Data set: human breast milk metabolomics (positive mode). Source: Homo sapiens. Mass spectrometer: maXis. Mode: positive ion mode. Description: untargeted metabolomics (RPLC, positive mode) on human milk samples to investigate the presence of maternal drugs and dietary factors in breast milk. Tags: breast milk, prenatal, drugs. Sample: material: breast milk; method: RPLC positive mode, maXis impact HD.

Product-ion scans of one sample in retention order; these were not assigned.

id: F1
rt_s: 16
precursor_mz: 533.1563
mzs: [94.049, 97.027, 173.027, 182.034, 191.040, 200.046, 201.049, 209.045, 212.042, 219.017, 263.062, 272.064, 273.072, 279.040, 280.039, 281.071, 321.047, 332.084, 344.085, 353.088, 362.096, 363.098]
intensities: [17, 16, 17, 50, 99, 74, 17, 15, 16, 17, 60, 86, 15, 16, 16, 45, 32, 14, 30, 69, 100, 32]

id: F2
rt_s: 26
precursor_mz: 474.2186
mzs: [86.097, 91.038, 126.058, 132.102, 133.108, 134.105, 145.049, 163.061, 189.011]
intensities: [40, 5, 4, 100, 9, 11, 6, 8, 4]

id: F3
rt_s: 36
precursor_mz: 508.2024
mzs: [103.053, 120.081, 121.085, 127.038, 131.050, 145.051, 149.059, 163.061, 166.087, 167.089, 279.041, 321.043, 365.100]
intensities: [8, 100, 15, 4, 10, 5, 9, 9, 84, 12, 3, 5, 4]

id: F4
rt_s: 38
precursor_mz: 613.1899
mzs: [140.017, 141.022, 142.012, 166.029, 182.028, 183.032, 184.023, 208.044, 225.069, 226.075, 229.063, 254.048, 256.043, 271.076, 272.077, 273.072, 365.104, 407.985]
intensities: [29, 3, 4, 4, 100, 11, 4, 50, 35, 4, 5, 24, 3, 59, 17, 4, 11, 3]

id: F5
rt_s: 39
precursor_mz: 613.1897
mzs: [96.043, 136.060, 140.017, 141.020, 166.031, 182.028, 183.031, 184.026, 208.044, 209.046, 210.037, 223.744, 225.069, 229.064, 254.049, 271.075, 272.078, 273.076, 321.045, 365.101, 401.025]
intensities: [4, 3, 42, 10, 5, 82, 11, 4, 45, 5, 3, 3, 17, 4, 19, 100, 15, 5, 3, 6, 3]

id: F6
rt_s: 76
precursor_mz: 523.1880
mzs: [77.073, 85.027, 123.931, 124.053, 131.971, 142.063, 145.047, 162.021, 163.062, 181.072, 182.075, 221.934, 231.109, 256.063, 268.004, 271.995, 284.988, 286.958, 305.044, 310.029, 314.984, 478.953]
intensities: [5, 6, 5, 12, 5, 5, 7, 5, 15, 100, 10, 5, 4, 5, 6, 5, 6, 5, 5, 5, 7, 5]

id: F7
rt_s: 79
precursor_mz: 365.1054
mzs: [84.959, 119.045, 128.025, 129.102, 137.021, 182.221, 184.004, 186.049, 186.936, 192.908, 203.056, 209.027, 216.967, 228.963, 229.110, 267.061, 273.029, 279.897, 318.855, 347.092, 348.099, 365.104]
intensities: [8, 7, 7, 9, 11, 8, 7, 8, 8, 8, 8, 7, 7, 7, 7, 7, 8, 9, 9, 8, 9, 100]

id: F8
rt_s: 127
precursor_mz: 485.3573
mzs: [85.080, 100.954, 102.091, 103.093, 123.129, 124.119, 126.056, 128.108, 210.994, 242.965, 254.990, 279.040, 285.039, 302.199, 323.075, 328.324, 342.900, 349.071, 392.891, 415.970, 483.371, 485.353]
intensities: [12, 8, 47, 9, 9, 9, 11, 10, 8, 8, 10, 8, 8, 18, 9, 9, 10, 8, 9, 8, 9, 100]

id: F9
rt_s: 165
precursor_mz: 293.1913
mzs: [79.054, 81.072, 84.081, 85.083, 95.092, 99.045, 101.024, 102.092, 103.094, 121.100, 123.117, 124.122, 128.105, 129.105, 145.050, 147.052, 184.168, 202.108, 203.110, 228.124, 284.183, 285.186]
intensities: [4, 6, 25, 6, 7, 19, 17, 82, 10, 7, 40, 6, 15, 5, 97, 6, 6, 100, 11, 10, 8, 4]

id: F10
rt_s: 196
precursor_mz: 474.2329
mzs: [96.080, 99.041, 115.040, 123.117, 129.991, 156.082, 203.054, 204.053, 218.025, 226.129, 236.920, 242.095, 260.113, 261.115, 290.969, 311.081, 318.057, 342.344, 355.102, 355.151, 472.191, 474.235]
intensities: [13, 12, 17, 18, 13, 16, 29, 14, 13, 13, 12, 14, 100, 31, 15, 14, 13, 13, 14, 14, 13, 15]

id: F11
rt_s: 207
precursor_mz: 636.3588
mzs: [86.095, 110.070, 169.134, 181.097, 183.151, 205.118, 208.107, 209.092, 211.144, 252.109, 294.179, 322.179, 363.205, 363.711, 379.173, 392.231, 393.213, 420.231, 420.729, 448.230, 545.287, 588.346]
intensities: [36, 100, 27, 27, 44, 44, 45, 36, 35, 42, 41, 41, 33, 26, 40, 37, 32, 78, 52, 45, 23, 28]

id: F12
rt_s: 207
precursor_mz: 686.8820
mzs: [110.071, 119.082, 183.150, 195.078, 202.121, 205.119, 211.145, 230.114, 231.118, 252.110, 282.181, 308.186, 334.187, 365.207, 365.706, 379.173, 405.222, 415.254, 448.228, 456.774, 478.298, 572.329]
intensities: [21, 47, 47, 60, 21, 24, 46, 100, 14, 34, 36, 14, 14, 29, 13, 14, 15, 12, 37, 15, 12, 19]

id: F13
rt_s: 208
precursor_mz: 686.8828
mzs: [110.072, 119.082, 183.150, 195.077, 202.118, 205.120, 211.145, 230.114, 252.110, 265.130, 282.182, 325.190, 334.186, 351.179, 365.203, 365.709, 413.735, 420.232, 448.228, 456.777, 478.303, 658.369]
intensities: [23, 74, 66, 51, 24, 21, 37, 100, 40, 18, 37, 18, 19, 20, 41, 19, 16, 17, 37, 16, 17, 19]

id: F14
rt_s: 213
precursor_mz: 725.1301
mzs: [83.059, 115.052, 116.071, 127.084, 140.081, 157.127, 183.151, 205.133, 229.154, 230.159, 294.189, 365.141, 431.793, 432.283, 490.301, 563.292, 579.021, 617.262, 650.719, 664.851, 706.709, 712.057]
intensities: [9, 10, 14, 9, 10, 13, 30, 11, 100, 20, 9, 12, 13, 17, 10, 11, 10, 9, 10, 9, 10, 11]

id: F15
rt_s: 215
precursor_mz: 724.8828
mzs: [86.099, 87.100, 129.102, 136.076, 181.113, 183.153, 207.062, 227.108, 229.156, 230.162, 246.147, 311.059, 411.494, 459.096, 473.297, 515.128, 544.309, 558.297, 623.317, 628.366, 629.002, 714.727]
intensities: [9, 10, 11, 9, 10, 20, 10, 9, 100, 12, 10, 9, 9, 9, 9, 10, 10, 10, 10, 11, 9, 12]

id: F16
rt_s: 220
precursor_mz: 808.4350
mzs: [110.068, 136.076, 169.133, 183.149, 205.117, 230.112, 252.107, 280.167, 281.166, 282.178, 298.176, 365.706, 379.173, 431.202, 448.230, 450.205, 476.243, 477.233, 525.771, 615.362, 691.350, 692.353]
intensities: [31, 32, 52, 47, 35, 30, 60, 40, 35, 100, 32, 31, 42, 33, 40, 31, 31, 35, 33, 34, 31, 39]

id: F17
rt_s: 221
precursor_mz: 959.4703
mzs: [85.047, 102.053, 143.120, 183.148, 184.153, 189.126, 198.128, 211.145, 212.147, 282.176, 284.159, 286.177, 287.181, 288.174, 385.239, 516.234, 619.779, 678.866, 816.843, 858.401, 880.465, 893.641]
intensities: [6, 7, 5, 30, 9, 15, 9, 16, 9, 5, 8, 100, 21, 9, 8, 6, 6, 6, 5, 8, 6, 5]

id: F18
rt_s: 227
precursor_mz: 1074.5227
mzs: [183.149, 184.151, 187.154, 189.122, 211.144, 212.143, 252.129, 258.113, 260.166, 286.175, 287.180, 310.213, 385.244, 750.352, 775.337, 797.415, 812.694, 821.816, 845.393, 907.408, 939.754, 980.120]
intensities: [28, 3, 4, 7, 25, 5, 4, 4, 4, 100, 14, 5, 7, 3, 4, 5, 4, 3, 4, 4, 4, 3]

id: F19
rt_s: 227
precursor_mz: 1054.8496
mzs: [129.068, 183.150, 184.131, 184.152, 199.075, 211.145, 212.150, 213.110, 226.094, 228.171, 229.173, 240.104, 244.096, 250.965, 513.226, 812.679, 813.007, 845.716, 926.447, 932.358, 1005.455, 1049.166]
intensities: [5, 28, 5, 7, 6, 19, 6, 8, 5, 100, 22, 5, 11, 5, 5, 5, 5, 9, 6, 5, 5, 5]

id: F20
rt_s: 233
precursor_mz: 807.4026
mzs: [84.085, 120.082, 159.113, 173.126, 183.148, 187.106, 203.068, 211.145, 211.178, 242.080, 252.141, 274.143, 286.176, 302.134, 303.137, 346.128, 385.246, 389.158, 448.160, 523.181, 728.396, 744.330]
intensities: [11, 9, 21, 9, 20, 18, 11, 50, 9, 10, 11, 8, 100, 10, 10, 11, 14, 9, 9, 9, 9, 8]

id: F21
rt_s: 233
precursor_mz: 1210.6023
mzs: [138.059, 169.100, 184.153, 185.131, 204.093, 211.145, 284.156, 286.174, 287.179, 577.224, 659.275, 818.747, 829.366, 850.370, 867.907, 944.405, 957.523, 968.949, 991.559, 1045.530, 1067.503, 1068.524]
intensities: [14, 18, 19, 14, 19, 28, 28, 100, 19, 15, 14, 14, 14, 15, 14, 14, 18, 14, 14, 15, 20, 15]

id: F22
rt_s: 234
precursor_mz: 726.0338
mzs: [171.076, 175.076, 183.150, 185.055, 199.077, 203.050, 211.145, 228.171, 260.088, 283.105, 304.111, 333.135, 347.161, 371.128, 398.134, 416.132, 433.164, 490.194, 524.432, 545.190, 633.267, 668.270]
intensities: [15, 21, 72, 20, 30, 17, 28, 100, 25, 23, 17, 15, 17, 18, 16, 17, 19, 16, 16, 18, 16, 18]

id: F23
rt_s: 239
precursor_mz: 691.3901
mzs: [110.071, 119.082, 159.113, 169.133, 183.149, 197.128, 198.137, 199.178, 205.117, 211.144, 227.174, 252.108, 266.123, 280.165, 282.180, 413.737, 448.225, 464.223, 541.318, 574.819, 615.354, 668.355]
intensities: [31, 24, 18, 40, 46, 23, 21, 100, 29, 29, 43, 18, 20, 29, 19, 19, 20, 25, 21, 23, 19, 23]

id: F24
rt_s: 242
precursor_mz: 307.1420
mzs: [70.011, 91.053, 93.075, 95.053, 105.065, 111.042, 131.001, 149.013, 155.040, 156.040, 167.027, 173.048, 174.052, 181.056, 185.014, 191.061, 209.070, 211.069, 217.934, 227.082, 228.975, 232.087]
intensities: [9, 9, 8, 10, 8, 9, 22, 22, 52, 12, 11, 49, 12, 11, 10, 58, 100, 8, 11, 11, 8, 9]

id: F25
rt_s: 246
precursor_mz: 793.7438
mzs: [86.100, 115.086, 169.136, 183.150, 185.058, 201.123, 211.143, 213.088, 214.090, 227.122, 231.061, 242.150, 264.168, 284.124, 328.115, 333.064, 339.200, 514.179, 660.340, 763.917, 764.424, 764.936]
intensities: [25, 27, 25, 55, 23, 21, 28, 100, 23, 21, 33, 20, 22, 92, 20, 26, 42, 35, 40, 47, 34, 20]

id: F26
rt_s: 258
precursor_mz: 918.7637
mzs: [110.072, 136.075, 155.084, 169.133, 183.149, 197.129, 200.104, 205.119, 211.142, 280.166, 282.184, 298.177, 313.188, 360.190, 409.241, 426.269, 448.227, 456.275, 577.826, 691.352, 862.474, 910.502]
intensities: [53, 44, 39, 46, 33, 51, 55, 100, 28, 54, 34, 33, 97, 27, 30, 35, 31, 33, 27, 39, 43, 28]

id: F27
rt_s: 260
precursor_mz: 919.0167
mzs: [86.096, 115.090, 169.098, 169.131, 170.061, 183.148, 197.125, 199.123, 213.157, 226.121, 226.151, 229.107, 270.182, 274.104, 280.166, 340.164, 426.235, 566.332, 578.266, 600.259, 601.789, 754.392]
intensities: [42, 45, 100, 61, 42, 58, 93, 59, 56, 97, 60, 41, 54, 61, 64, 50, 82, 70, 43, 56, 50, 57]

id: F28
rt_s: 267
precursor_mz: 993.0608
mzs: [136.076, 169.133, 183.150, 197.129, 205.120, 211.143, 230.112, 280.165, 282.179, 298.174, 325.186, 365.208, 396.222, 426.234, 448.233, 538.827, 572.328, 622.394, 658.370, 721.458, 729.406, 862.477]
intensities: [53, 100, 48, 70, 70, 56, 38, 93, 48, 48, 50, 46, 46, 64, 45, 37, 45, 43, 37, 53, 49, 55]

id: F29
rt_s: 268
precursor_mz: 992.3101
mzs: [136.075, 169.135, 183.151, 197.128, 205.120, 211.145, 230.113, 280.165, 282.183, 325.188, 396.221, 408.221, 413.729, 426.235, 495.291, 572.332, 603.841, 721.458, 729.404, 834.537, 862.481, 863.476]
intensities: [93, 81, 64, 68, 94, 46, 78, 100, 42, 64, 44, 38, 41, 34, 60, 52, 34, 46, 43, 48, 63, 37]

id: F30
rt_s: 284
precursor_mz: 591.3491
mzs: [105.069, 117.070, 155.088, 191.086, 233.133, 234.137, 278.191, 279.194]
intensities: [5, 6, 3, 4, 21, 4, 100, 27]

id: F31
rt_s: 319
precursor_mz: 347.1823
mzs: [99.087, 101.019, 105.935, 107.086, 109.102, 128.011, 136.125, 145.121, 159.114, 183.067, 201.079, 202.088, 219.090, 220.088, 221.124, 237.102, 241.098, 255.117, 261.148, 300.082, 330.212, 347.183]
intensities: [7, 8, 8, 7, 14, 7, 8, 7, 7, 35, 33, 10, 60, 8, 14, 100, 10, 10, 7, 7, 10, 8]

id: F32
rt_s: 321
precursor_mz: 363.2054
mzs: [101.021, 136.952, 143.085, 149.133, 152.056, 163.031, 183.070, 187.990, 201.080, 202.086, 212.994, 219.091, 220.095, 225.046, 230.886, 237.102, 238.106, 239.103, 248.067, 255.111, 256.105, 363.207]
intensities: [5, 5, 5, 7, 4, 5, 28, 6, 41, 5, 4, 60, 9, 4, 5, 100, 10, 7, 5, 11, 6, 6]

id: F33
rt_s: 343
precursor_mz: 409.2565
mzs: [97.073, 112.972, 115.056, 124.011, 151.074, 211.144, 239.996, 242.984, 245.073, 249.002, 251.129, 273.105, 286.901, 309.170, 315.019, 317.214, 320.042, 320.230, 355.189, 367.174, 371.147, 409.256]
intensities: [10, 8, 9, 10, 9, 9, 8, 12, 10, 8, 9, 14, 9, 10, 9, 11, 8, 8, 14, 11, 8, 100]

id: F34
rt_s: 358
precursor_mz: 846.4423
mzs: [91.038, 92.057, 111.045, 119.086, 120.088, 135.081, 136.083, 147.066, 193.035, 198.122, 281.139, 282.143, 337.277, 373.177, 397.199, 415.208, 416.217, 417.221, 433.259, 436.065, 437.193, 796.479]
intensities: [4, 4, 7, 100, 7, 40, 7, 6, 4, 4, 11, 4, 5, 5, 4, 50, 13, 5, 6, 4, 56, 4]

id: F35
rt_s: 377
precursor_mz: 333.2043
mzs: [95.085, 98.045, 112.082, 121.104, 129.072, 135.115, 149.065, 149.131, 158.020, 173.094, 184.072, 186.065, 195.109, 215.146, 220.928, 229.122, 247.121, 256.013, 274.016, 291.081, 296.745, 333.203]
intensities: [15, 15, 19, 14, 15, 14, 24, 15, 14, 15, 15, 15, 14, 14, 16, 14, 34, 15, 15, 15, 15, 100]

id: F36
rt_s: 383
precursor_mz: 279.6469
mzs: [80.928, 85.880, 91.055, 93.072, 104.107, 136.932, 154.945, 166.063, 172.950, 177.033, 184.073, 191.086, 192.093, 198.968, 201.045, 204.090, 210.966, 216.975, 218.107, 222.088, 228.979, 240.102]
intensities: [37, 43, 46, 73, 100, 83, 64, 44, 58, 39, 80, 41, 43, 42, 49, 62, 41, 47, 80, 36, 42, 37]

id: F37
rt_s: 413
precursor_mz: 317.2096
mzs: [46.071, 95.085, 97.102, 105.070, 107.084, 109.100, 111.078, 119.085, 143.083, 145.105, 147.118, 153.023, 154.021, 165.018, 167.147, 178.173, 183.124, 207.037, 217.934, 219.142, 260.132, 317.208]
intensities: [11, 11, 10, 13, 11, 13, 11, 12, 11, 19, 11, 10, 10, 13, 11, 10, 11, 12, 11, 10, 11, 100]

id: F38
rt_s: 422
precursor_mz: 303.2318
mzs: [59.026, 91.054, 92.059, 93.073, 117.076, 119.086, 121.014, 122.012, 123.010, 137.008, 138.011, 139.010, 153.004, 154.001, 155.019, 157.106, 169.097, 171.015, 172.018, 173.136, 203.093, 221.102]
intensities: [12, 22, 16, 16, 12, 21, 24, 14, 12, 73, 25, 17, 52, 13, 77, 12, 15, 100, 13, 18, 12, 18]

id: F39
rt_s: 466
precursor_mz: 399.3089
mzs: [97.085, 97.098, 116.974, 137.101, 141.129, 145.105, 163.152, 167.080, 168.073, 177.127, 230.276, 244.933, 247.907, 249.010, 257.108, 266.133, 293.123, 311.296, 331.968, 347.991, 355.713, 399.309]
intensities: [4, 6, 5, 6, 5, 7, 5, 6, 6, 5, 6, 5, 5, 5, 6, 5, 5, 6, 5, 5, 6, 100]

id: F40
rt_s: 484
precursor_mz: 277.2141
mzs: [87.046, 91.053, 93.071, 105.069, 109.101, 120.080, 121.029, 132.096, 135.076, 149.024, 150.023, 151.035, 163.108, 163.144, 177.090, 193.102, 201.061, 204.093, 218.108, 233.136, 256.089, 257.261]
intensities: [13, 7, 7, 12, 8, 13, 11, 9, 9, 100, 10, 8, 8, 10, 8, 8, 11, 8, 8, 8, 9, 9]

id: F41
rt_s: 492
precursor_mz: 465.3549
mzs: [87.976, 121.102, 137.061, 162.135, 167.111, 181.091, 194.197, 195.824, 197.142, 213.137, 232.214, 265.929, 284.915, 295.001, 299.130, 302.218, 321.181, 339.189, 353.224, 354.231, 373.111, 465.355]
intensities: [3, 3, 3, 3, 3, 3, 3, 4, 3, 4, 3, 3, 3, 3, 3, 3, 4, 3, 7, 4, 3, 100]

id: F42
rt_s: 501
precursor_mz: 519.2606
mzs: [70.888, 77.024, 87.046, 113.937, 148.981, 149.131, 163.139, 172.096, 178.989, 213.110, 242.847, 307.105, 316.920, 363.177, 364.176, 365.106, 377.220, 395.108, 417.313, 448.859, 501.424, 519.260]
intensities: [6, 7, 7, 5, 7, 5, 6, 8, 6, 9, 6, 10, 6, 7, 6, 7, 7, 6, 6, 6, 6, 100]

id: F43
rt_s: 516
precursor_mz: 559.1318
mzs: [129.116, 168.969, 169.835, 171.118, 181.077, 181.948, 207.031, 223.068, 224.063, 249.104, 254.092, 262.865, 263.164, 299.068, 301.212, 301.259, 302.215, 365.108, 368.181, 475.246, 477.016, 559.137]
intensities: [10, 9, 9, 9, 9, 9, 9, 10, 12, 8, 9, 8, 8, 9, 100, 10, 16, 9, 10, 10, 9, 21]

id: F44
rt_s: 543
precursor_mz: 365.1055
mzs: [95.084, 121.104, 137.105, 149.022, 163.116, 184.075, 184.891, 185.136, 186.097, 193.240, 198.089, 203.046, 218.865, 226.961, 239.895, 264.264, 265.271, 317.244, 347.087, 349.317, 355.297, 365.105]
intensities: [12, 9, 14, 11, 9, 25, 18, 10, 9, 12, 9, 10, 10, 11, 11, 11, 11, 10, 9, 10, 9, 100]

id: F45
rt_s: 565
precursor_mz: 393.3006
mzs: [90.978, 94.074, 107.967, 121.030, 129.070, 147.120, 149.026, 149.132, 150.031, 158.965, 167.038, 171.015, 174.989, 183.115, 184.892, 252.121, 281.176, 303.231, 310.316, 345.234, 391.205, 393.301]
intensities: [17, 8, 8, 11, 8, 9, 100, 8, 21, 7, 9, 9, 8, 9, 27, 8, 11, 8, 8, 9, 9, 49]

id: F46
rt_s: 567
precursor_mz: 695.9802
mzs: [87.047, 117.093, 148.989, 184.896, 200.127, 203.129, 226.949, 255.161, 261.175, 314.219, 319.212, 341.198, 363.255, 365.105, 400.733, 429.295, 473.273, 473.866, 631.405, 650.422, 652.447, 675.448]
intensities: [100, 77, 37, 57, 59, 68, 48, 83, 56, 37, 34, 38, 33, 34, 34, 34, 39, 36, 40, 36, 35, 53]

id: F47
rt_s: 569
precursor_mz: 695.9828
mzs: [61.074, 87.047, 87.981, 88.044, 89.054, 99.083, 117.091, 140.072, 203.131, 231.113, 299.150, 309.274, 359.210, 386.050, 475.303, 489.748, 502.651, 531.312, 557.202, 591.371, 675.447, 675.527]
intensities: [25, 100, 33, 23, 27, 25, 34, 25, 45, 28, 29, 24, 24, 27, 27, 24, 24, 25, 27, 38, 38, 31]

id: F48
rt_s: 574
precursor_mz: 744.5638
mzs: [50.064, 99.114, 106.074, 121.106, 152.932, 184.890, 189.161, 195.101, 240.087, 267.280, 306.283, 307.282, 315.289, 337.284, 351.164, 424.821, 603.545, 604.546, 741.505, 741.996, 742.499, 743.009]
intensities: [17, 14, 18, 14, 14, 23, 16, 14, 23, 14, 19, 17, 17, 16, 15, 22, 100, 41, 40, 35, 27, 35]

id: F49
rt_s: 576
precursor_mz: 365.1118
mzs: [90.975, 93.070, 98.966, 105.069, 116.989, 131.962, 149.034, 158.964, 163.006, 184.079, 184.113, 184.892, 217.064, 238.110, 264.118, 265.272, 302.863, 305.091, 320.169, 347.108, 363.189, 365.111]
intensities: [8, 11, 6, 7, 11, 6, 7, 13, 9, 11, 10, 10, 7, 6, 6, 7, 7, 7, 6, 9, 11, 100]

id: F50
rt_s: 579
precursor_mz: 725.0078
mzs: [87.048, 88.051, 145.091, 157.128, 175.138, 177.120, 197.116, 200.961, 203.133, 203.173, 226.954, 233.178, 261.188, 263.157, 285.871, 319.214, 341.201, 433.865, 591.378, 685.463, 704.482, 704.990]
intensities: [100, 42, 55, 30, 42, 31, 33, 30, 66, 42, 31, 31, 34, 33, 35, 37, 38, 31, 34, 31, 66, 35]

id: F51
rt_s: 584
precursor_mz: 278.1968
mzs: [91.054, 105.072, 107.975, 115.059, 121.100, 129.081, 135.133, 140.130, 149.027, 150.039, 155.104, 190.099, 191.089, 192.102, 193.101, 202.084, 205.107, 218.114, 219.062, 233.139, 234.144, 278.198]
intensities: [13, 14, 15, 20, 15, 13, 14, 13, 100, 14, 17, 13, 18, 15, 13, 13, 15, 26, 16, 15, 13, 19]

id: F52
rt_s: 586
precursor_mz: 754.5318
mzs: [69.939, 87.046, 109.103, 115.078, 117.094, 137.094, 145.093, 157.153, 184.890, 203.129, 207.136, 226.957, 233.181, 261.174, 302.165, 361.286, 417.250, 475.289, 483.005, 570.547, 733.499, 734.018]
intensities: [17, 100, 18, 15, 31, 15, 45, 17, 28, 45, 17, 19, 21, 24, 15, 20, 18, 18, 16, 16, 34, 24]

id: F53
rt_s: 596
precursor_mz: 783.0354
mzs: [87.045, 117.091, 159.142, 197.108, 200.118, 200.953, 203.129, 229.145, 258.165, 261.169, 287.686, 313.208, 319.203, 341.193, 386.811, 399.230, 399.272, 447.710, 533.324, 649.413, 763.023, 765.490]
intensities: [100, 39, 19, 28, 41, 20, 28, 19, 21, 26, 19, 19, 24, 25, 20, 23, 19, 19, 20, 23, 28, 25]

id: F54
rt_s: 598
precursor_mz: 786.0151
mzs: [87.045, 229.142, 234.988, 243.943, 252.962, 261.176, 277.137, 279.178, 284.807, 287.174, 319.203, 417.246, 446.979, 475.287, 515.315, 632.407, 689.434, 762.498, 762.544, 763.518, 766.511, 786.014]
intensities: [28, 14, 8, 9, 8, 9, 9, 8, 11, 8, 13, 12, 8, 9, 8, 8, 8, 16, 9, 12, 11, 100]

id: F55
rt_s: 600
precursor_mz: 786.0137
mzs: [87.044, 99.080, 115.082, 117.097, 133.085, 148.983, 170.936, 203.134, 206.897, 226.953, 270.970, 284.808, 294.870, 309.050, 352.806, 360.215, 365.106, 474.831, 475.291, 481.310, 515.319, 786.013]
intensities: [29, 16, 14, 16, 13, 16, 16, 24, 14, 14, 17, 22, 17, 13, 23, 13, 26, 14, 27, 16, 15, 100]

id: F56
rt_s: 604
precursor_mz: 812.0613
mzs: [86.904, 87.045, 117.092, 145.081, 157.124, 158.081, 175.129, 203.130, 216.923, 233.176, 248.945, 255.172, 261.169, 262.172, 284.809, 291.078, 316.213, 341.197, 342.779, 417.242, 475.293, 792.018]
intensities: [52, 69, 100, 76, 86, 73, 49, 84, 64, 77, 47, 51, 54, 48, 62, 51, 51, 66, 62, 51, 60, 47]

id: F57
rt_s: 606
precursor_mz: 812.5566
mzs: [87.045, 90.985, 108.086, 200.123, 203.126, 204.133, 216.926, 226.958, 233.174, 234.186, 261.166, 335.239, 359.209, 363.266, 457.277, 473.263, 707.457, 763.471, 766.490, 791.530, 799.888, 809.517]
intensities: [85, 32, 37, 100, 82, 63, 32, 37, 38, 32, 80, 32, 45, 32, 65, 41, 33, 42, 35, 29, 31, 34]

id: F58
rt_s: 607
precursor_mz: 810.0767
mzs: [87.045, 88.049, 90.981, 115.076, 117.094, 146.090, 157.123, 200.123, 203.132, 204.132, 224.878, 233.178, 261.165, 341.189, 351.228, 352.810, 360.200, 417.245, 475.284, 584.736, 591.370, 765.486]
intensities: [100, 19, 23, 26, 60, 27, 33, 25, 54, 29, 22, 19, 22, 24, 18, 21, 18, 27, 34, 18, 19, 24]

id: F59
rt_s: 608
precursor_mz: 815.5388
mzs: [87.045, 87.060, 88.049, 93.046, 157.123, 190.975, 203.131, 219.059, 226.951, 255.100, 258.094, 261.171, 306.894, 373.233, 475.291, 482.916, 573.362, 649.424, 706.434, 791.518, 812.561, 815.534]
intensities: [25, 12, 14, 13, 18, 12, 17, 15, 22, 11, 13, 23, 13, 12, 16, 15, 16, 12, 12, 17, 11, 100]

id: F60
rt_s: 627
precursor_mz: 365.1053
mzs: [80.949, 90.980, 98.059, 132.989, 137.068, 148.988, 149.029, 159.082, 162.997, 170.960, 174.011, 184.891, 184.979, 221.121, 226.946, 227.102, 252.956, 253.076, 279.119, 329.200, 338.300, 365.106]
intensities: [16, 18, 11, 13, 13, 14, 13, 10, 21, 12, 11, 24, 11, 14, 20, 13, 11, 13, 10, 11, 13, 100]
